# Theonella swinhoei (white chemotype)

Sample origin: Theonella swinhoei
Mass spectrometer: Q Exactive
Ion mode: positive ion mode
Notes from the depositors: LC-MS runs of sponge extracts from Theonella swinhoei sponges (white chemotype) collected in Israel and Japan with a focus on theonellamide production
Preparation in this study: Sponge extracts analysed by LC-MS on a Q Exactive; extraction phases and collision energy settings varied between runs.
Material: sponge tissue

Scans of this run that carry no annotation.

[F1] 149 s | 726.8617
  m/z (Th)        int
   90.9772       68.3
  158.9639       33.2
  204.9576       26.5
  226.9512       60.4
  272.9437      100.0
  273.9453       13.5
  274.9431       14.5
  290.9418        4.8
  318.9354        5.3
  340.9319        7.4

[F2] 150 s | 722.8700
  m/z (Th)        int
   90.9770      100.0
  158.9634       23.1
  204.9565       39.3
  226.9518       30.6
  272.9439       45.3
  290.9433       69.5
  291.9441       12.7
  292.9382        9.8
  318.9368       10.4
  404.9185        8.9

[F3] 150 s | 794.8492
  m/z (Th)        int
   90.9771       55.8
   92.1057        7.0
  158.9641       38.2
  204.9566       20.5
  226.9514       80.4
  272.9439      100.0
  273.9461       11.0
  274.9417       15.1
  318.9382        5.6
  340.9311       14.2

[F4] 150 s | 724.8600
  m/z (Th)        int
   90.9771       66.3
   92.1130        5.3
  158.9638       30.8
  204.9565       26.4
  226.9510       64.2
  272.9441      100.0
  290.9431       10.2
  291.9435        5.0
  318.9373       13.0
  340.9301        5.2

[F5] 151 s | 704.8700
  m/z (Th)        int
   90.9771       87.9
  158.9639       21.6
  204.9567       44.4
  226.9508      100.0
  272.9436       60.7
  273.9450       15.7
  274.9396        4.7
  318.9365       23.5
  356.8572        4.2
  555.7831        4.3

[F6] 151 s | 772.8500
  m/z (Th)        int
   90.9772       64.2
  158.9638       31.2
  204.9569       25.7
  226.9512      100.0
  272.9440       94.1
  273.9449        6.6
  318.9365       18.9
  319.9370        5.1
  362.9258        6.7
  748.2618        5.0

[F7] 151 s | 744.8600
  m/z (Th)        int
   90.9772      100.0
  158.9642       41.5
  204.9571       22.6
  226.9521       69.7
  242.9249       14.2
  272.9440       86.2
  288.9186       53.5
  290.9421       49.0
  291.9434       23.2
  358.9288       54.3

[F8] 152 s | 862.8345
  m/z (Th)        int
   90.9770       32.1
  158.9639       37.8
  204.9572        7.7
  226.9512      100.0
  272.9443       89.6
  273.9453       13.2
  274.9423        8.9
  340.9317       14.3
  408.9185        4.6

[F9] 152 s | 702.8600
  m/z (Th)        int
  158.9640       15.1
  204.9570        8.4
  226.9513      100.0
  227.9555        4.6
  272.9440       28.2
  294.9372        5.0
  318.9361        7.6
  340.9313        3.8
  362.9261       15.7
  408.9190        3.4

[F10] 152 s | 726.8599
  m/z (Th)        int
   90.9772       64.4
   92.1130        3.1
  158.9641       31.6
  204.9568       21.8
  205.9585        3.1
  226.9513       56.1
  272.9442      100.0
  273.9456       19.7
  274.9412       15.1
  340.9316        6.4

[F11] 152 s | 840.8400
  m/z (Th)        int
  158.9638       20.1
  204.9573        8.5
  226.9513      100.0
  272.9443       85.7
  273.9461       12.2
  274.9422       10.4
  340.9310       13.9
  362.9258       37.0
  408.9210       18.4
  430.9131       17.2

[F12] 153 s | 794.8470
  m/z (Th)        int
   90.9771       49.3
  158.9639       37.6
  204.9566       12.9
  226.9510      100.0
  227.9552        3.3
  272.9440       96.6
  273.9452       17.2
  274.9419       15.1
  340.9310       13.0

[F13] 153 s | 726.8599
  m/z (Th)        int
   90.9771       64.2
   92.1132        3.7
  158.9640       35.6
  204.9565       18.7
  226.9513       61.9
  272.9443      100.0
  273.9453       21.4
  274.9415       18.0
  319.9373        3.1
  340.9315        3.6

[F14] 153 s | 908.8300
  m/z (Th)        int
  158.9641       19.4
  204.9566        9.0
  226.9512      100.0
  272.9439       73.2
  273.9459       11.3
  274.9423       10.9
  340.9322       12.3
  362.9262       35.9
  408.9177       19.7
  430.9129       27.0

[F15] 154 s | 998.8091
  m/z (Th)        int
   90.9770       25.3
  158.9640       18.1
  226.9512      100.0
  226.9738        3.5
  272.9442       69.6
  273.9464        9.6
  274.9417        9.2
  340.9319       21.5
  362.9257        3.4
  408.9190       23.4

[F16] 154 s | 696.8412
  m/z (Th)        int
   90.9770       39.3
   92.1049       21.3
  106.9509       52.4
  158.9643       31.0
  174.9383       43.3
  226.9512       61.2
  242.9250       89.6
  272.9439       25.7
  288.9183      100.0
  290.9153       19.4

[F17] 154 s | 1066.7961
  m/z (Th)        int
   90.9769       23.1
  158.9637       16.0
  226.9510      100.0
  272.9441       67.3
  273.9444       14.3
  340.9310       30.1
  362.9248       10.7
  408.9186       46.5
  409.9195        8.8
  410.9179        4.2

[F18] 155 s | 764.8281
  m/z (Th)        int
   90.9771       21.4
  106.9508       32.0
  158.9638       34.8
  174.9382       28.2
  220.9310        9.6
  226.9504       74.2
  242.9252      100.0
  272.9438       33.1
  288.9178       99.2
  289.9203       11.2

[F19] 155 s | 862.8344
  m/z (Th)        int
   90.9770       34.8
  158.9641       31.8
  204.9566        6.8
  226.9512      100.0
  272.9441       86.3
  273.9456       18.8
  274.9413       16.3
  340.9306       20.7
  408.9177        6.9

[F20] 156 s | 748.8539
  m/z (Th)        int
   90.9771       24.1
  158.9639       27.7
  204.9576        3.7
  226.9512      100.0
  227.9550        3.3
  272.9442       43.4
  273.9454        7.7
  274.9422        6.7
  340.9311       10.8
  408.9207        5.4

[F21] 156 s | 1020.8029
  m/z (Th)        int
   90.9770       16.9
  158.9639       18.2
  226.9512      100.0
  272.9435       26.8
  294.9390        7.5
  340.9308       13.2
  362.9261       23.7
  408.9187       38.7
  409.9201        6.0
  430.9121        8.6

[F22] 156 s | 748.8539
  m/z (Th)        int
   90.9771       25.5
  158.9641       28.0
  204.9564        3.3
  226.9512      100.0
  227.9540        4.3
  272.9442       42.3
  273.9456        8.8
  274.9413        6.8
  340.9313        9.5
  408.9187        5.4

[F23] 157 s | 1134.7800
  m/z (Th)        int
  158.9638       15.3
  226.9511      100.0
  272.9439       51.6
  340.9308       24.8
  362.9246       23.3
  408.9185       90.5
  409.9213       22.1
  430.9133       15.7
  476.9063       21.4
  544.8965       16.7

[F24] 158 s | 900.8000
  m/z (Th)        int
  226.9511       77.9
  242.9251      100.0
  272.9445       22.1
  288.9180       75.3
  290.9165       11.1
  356.9061       27.1
  362.9260       15.7
  378.9004       21.3
  408.9186       29.4
  424.8932       50.1

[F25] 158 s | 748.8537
  m/z (Th)        int
   90.9771       24.3
  158.9638       28.6
  204.9572        3.3
  226.9512      100.0
  227.9542        5.5
  272.9441       41.2
  273.9456        9.5
  274.9417        8.4
  340.9312        6.8
  408.9198        6.5

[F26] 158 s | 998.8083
  m/z (Th)        int
   90.9770       23.4
  158.9637       18.9
  226.9511      100.0
  272.9440       60.5
  273.9449       12.5
  274.9417       10.9
  340.9317       20.4
  362.9261        6.4
  408.9184       20.6
  410.9183        6.8

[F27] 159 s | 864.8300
  m/z (Th)        int
   90.9771       36.2
  158.9641       27.8
  204.9568        9.5
  226.9512      100.0
  227.9551        4.5
  272.9440       84.3
  273.9453       18.8
  274.9415       18.6
  340.9324       14.9
  408.9220        6.3

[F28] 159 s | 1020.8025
  m/z (Th)        int
   90.9770       15.8
  158.9638       14.3
  226.9513      100.0
  272.9442       27.6
  294.9379        6.5
  340.9310       10.2
  362.9260       18.7
  408.9188       28.7
  409.9216        9.0
  430.9142        8.9

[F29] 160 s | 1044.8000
  m/z (Th)        int
   90.9769       23.1
  158.9638       18.2
  226.9511      100.0
  242.9251        3.1
  272.9442       42.4
  294.9388        8.0
  340.9315        8.5
  362.9260       43.1
  408.9182        9.6
  430.9142       30.8

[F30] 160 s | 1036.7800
  m/z (Th)        int
  226.9509       85.2
  242.9254      100.0
  288.9177       48.3
  356.9056       30.2
  362.9261       40.0
  378.8993       35.1
  408.9192       40.6
  424.8936       73.7
  430.9174       27.9
  446.8863       27.9
